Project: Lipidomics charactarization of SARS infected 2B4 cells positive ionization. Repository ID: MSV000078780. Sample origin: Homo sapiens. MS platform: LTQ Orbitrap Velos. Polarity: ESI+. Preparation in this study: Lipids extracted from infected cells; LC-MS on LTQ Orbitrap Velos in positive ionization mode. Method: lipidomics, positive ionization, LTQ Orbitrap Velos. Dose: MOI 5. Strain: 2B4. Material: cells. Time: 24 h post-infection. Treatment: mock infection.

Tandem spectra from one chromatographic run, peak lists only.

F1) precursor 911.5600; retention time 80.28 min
283.0764 26
627.5751 5
629.6572 12
649.6681 5
650.5527 10
651.5667 100
669.6496 5

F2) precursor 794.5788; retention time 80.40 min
184.0025 67
198.9771 6
457.3021 4
459.4260 6
464.3029 4
507.5418 5
509.5538 6
521.5527 28
522.7396 5
523.5702 47
535.5320 18
537.5978 10
549.6010 26
551.5915 5
614.7076 5
622.5352 5
652.8808 8
653.5873 100
654.5988 5
679.6932 4
735.5060 44
777.1324 20
778.0535 6

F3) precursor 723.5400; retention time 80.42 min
184.1298 4
360.2432 6
364.3712 13
365.3621 5
577.5939 8
597.5294 5
599.5979 100
600.5430 5
607.4126 5
625.5989 6
663.5300 5
664.4473 11
681.6030 4
705.6762 13
706.5380 13
723.5444 6

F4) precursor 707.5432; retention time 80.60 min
184.0025 100
185.0649 16
580.3900 7
581.3956 6
583.5165 6
689.5839 12
690.6351 5
699.6448 4

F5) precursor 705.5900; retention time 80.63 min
184.0350 100
579.4641 25
687.6899 12

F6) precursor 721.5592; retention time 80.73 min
183.9923 100
185.0794 9
469.2749 5
580.5792 16
595.3920 83
596.4529 6
597.5569 13
598.6722 7
606.4092 51
661.5518 32
680.0029 6
703.8831 30
704.5722 29

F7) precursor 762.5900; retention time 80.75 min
184.0427 100
185.0421 21
186.1021 7
378.3100 4
577.5521 10
621.5857 5
719.5326 4
744.6924 5

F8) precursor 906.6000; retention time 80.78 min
504.4670 5
536.7701 4
579.5908 9
602.5544 5
603.7792 5
604.5826 7
605.6030 100
606.7781 25
607.6735 38
609.0416 7
616.6238 7
624.6039 4
633.6717 17
635.8387 9
646.6390 17
650.7015 5
734.0374 4
747.6450 13
770.6973 5
775.6721 6
794.8735 8
808.6772 6
811.7760 5
816.7555 5
821.6788 67
847.8318 9
878.8652 6
889.4265 19

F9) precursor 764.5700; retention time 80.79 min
102.1273 30
183.9203 5
184.0726 100
185.0762 13
186.0780 12
190.8887 5
220.0715 5
240.8426 6
316.8557 6
343.4218 6
459.3295 5
466.3410 5
505.0488 5
511.7435 5
708.6443 6

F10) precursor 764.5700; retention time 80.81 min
184.1214 22
185.0275 4
304.2916 5
378.3468 18
387.3630 8
404.2566 10
467.1415 4
480.5446 8
491.4449 6
493.5877 19
519.5607 10
521.4617 7
579.6486 11
605.8623 4
623.6268 100
624.6011 8
640.6495 5
663.5921 6
705.5823 17
721.3325 11
722.3721 6
728.7722 5
746.5897 17
747.6127 18

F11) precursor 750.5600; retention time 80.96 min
359.2964 10
361.2986 21
364.2306 100
365.2766 5
366.2024 4
387.3454 43
390.2652 80
392.2474 21
609.5217 12
707.5673 7
732.6516 41

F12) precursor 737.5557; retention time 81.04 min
184.1136 21
243.0555 8
263.2617 100
301.3053 12
309.3300 10
324.3818 10
364.3694 8
367.3887 7
457.4507 12
475.2574 21
479.8439 13
482.4274 9
520.2726 18
527.6259 13
583.9102 10
591.5726 16
596.5027 18
601.6529 25
611.4328 10
613.4989 10
652.1622 10
653.3654 9
663.5039 40
664.4589 9
681.5436 15
687.0284 15
719.8092 70
720.5883 23

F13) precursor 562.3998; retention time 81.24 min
138.1447 15
217.0891 17
227.1088 15
237.2850 14
255.2769 26
256.2660 19
279.2597 42
280.3058 41
305.2448 28
309.0673 26
325.2018 17
371.3719 15
383.6826 24
437.2686 17
439.1793 16
450.7374 16
461.2953 13
465.4751 21
475.2739 26
478.5402 12
484.6522 27
503.0775 20
519.2693 18
532.4603 26
539.9636 16
544.4937 100
545.3777 48
546.0882 15

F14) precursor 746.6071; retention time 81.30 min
184.0154 73
605.5427 100
703.4850 24

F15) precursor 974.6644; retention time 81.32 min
257.9890 16
309.3790 16
392.3390 19
575.5751 18
617.2487 20
627.5590 53
629.6941 53
632.5182 21
647.8013 20
650.8408 30
654.7643 22
655.6957 37
657.4258 17
673.4554 20
675.6829 15
677.7845 31
715.4949 18
772.4113 15
812.6664 16
831.4555 23
838.7954 100
839.7000 14
889.6545 77
897.9134 17
904.6907 23
948.7103 42
957.0483 20
957.8415 23

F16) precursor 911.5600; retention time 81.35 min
283.0099 32
627.5325 6
629.7031 19
649.7242 8
650.5711 9
651.5857 100
669.7529 5

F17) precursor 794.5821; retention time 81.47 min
183.9959 51
457.2258 6
459.3207 8
521.3842 25
523.4994 58
535.5773 10
537.5667 7
549.5835 26
551.2965 11
653.5366 100
735.5144 46
776.5637 11
777.6996 7

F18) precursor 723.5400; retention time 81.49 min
364.3306 13
365.3089 10
577.6136 10
599.5203 100
625.6116 9
664.4405 9
681.7032 4
705.7186 11
706.5862 17

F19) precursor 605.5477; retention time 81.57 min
135.0160 3
137.0302 4
149.1404 4
151.0906 3
165.1565 4
247.2262 11
251.3156 2
265.1928 57
266.1989 3
267.2139 22
268.3051 3
321.2330 15
323.3543 3
341.3089 7
520.2825 3
531.5984 10
549.4930 5
587.5626 3
605.5558 100

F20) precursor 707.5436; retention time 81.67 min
184.0237 100
185.0546 21
581.5023 7
583.7429 5
592.5201 11
647.4620 5
689.6624 10

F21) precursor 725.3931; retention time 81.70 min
333.3972 11
351.3741 33
361.2671 30
362.2941 30
364.2754 87
365.3039 70
542.8085 4
601.5801 6
627.6887 9
666.4803 100
682.5979 5
707.7606 37
708.5302 20

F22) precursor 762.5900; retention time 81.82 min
184.0082 100
185.0784 23
186.0553 12
378.3475 5
577.6194 12
621.6579 4
744.6202 6

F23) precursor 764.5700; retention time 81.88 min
184.1243 29
185.1343 4
378.3481 16
387.4260 16
493.4332 24
507.6813 6
521.5403 12
579.6656 13
623.5718 100
663.5787 5
704.6648 5
705.6953 12
746.7786 20
747.8306 15

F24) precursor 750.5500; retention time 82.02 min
266.3162 5
361.2674 16
364.2275 100
365.3272 5
387.2952 40
390.3196 81
392.3159 21
609.6261 9
626.6478 6
707.7516 7
732.6140 43
733.6501 5

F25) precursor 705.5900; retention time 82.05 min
183.9956 100
579.3599 20
687.7095 11

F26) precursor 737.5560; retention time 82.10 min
163.0333 8
185.1268 20
255.1723 7
263.2198 100
304.0282 8
455.3445 7
466.2692 7
475.4160 24
556.4633 8
569.1921 9
583.6449 12
591.5544 11
601.5078 50
611.3940 12
613.6504 20
625.6669 7
639.8217 7
648.6952 8
650.5865 9
663.6197 18
664.7153 16
677.3531 7
694.6012 9
695.6917 10
707.4125 8
709.8284 13
719.9117 26
720.6095 22

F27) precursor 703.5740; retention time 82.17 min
183.9863 100
339.2787 4
340.3510 4
364.2312 15
365.3782 11
685.6320 21

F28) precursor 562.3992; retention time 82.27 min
151.1804 10
240.2338 12
254.2820 12
255.1664 10
256.2745 11
263.1140 10
264.2157 7
281.2998 9
307.3481 7
322.2643 9
362.2346 12
365.3922 10
399.3691 9
409.9522 7
411.0330 11
428.3921 22
431.2935 13
446.3709 6
461.3795 6
469.2527 6
477.2550 9
499.1833 10
502.4559 26
506.4515 6
507.2228 13
527.9053 22
544.3905 100
545.5383 65

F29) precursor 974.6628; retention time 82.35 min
278.3414 23
589.6236 38
605.9473 52
627.6142 100
629.7831 28
633.7957 40
653.5909 55
655.7140 84
689.9416 36
703.6346 27
708.5748 27
711.4880 27
768.4443 42
793.5297 26
800.8290 27
811.6063 23
815.6285 18
838.8985 80
843.6287 27
854.8217 33
884.6552 33
889.7708 46
921.5209 38
926.8209 46
930.6243 22
956.9067 54
957.7625 92
958.6654 19

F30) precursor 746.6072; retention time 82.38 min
183.9962 70
605.5826 100
623.6204 5
703.5742 18
704.5624 5
729.6493 4
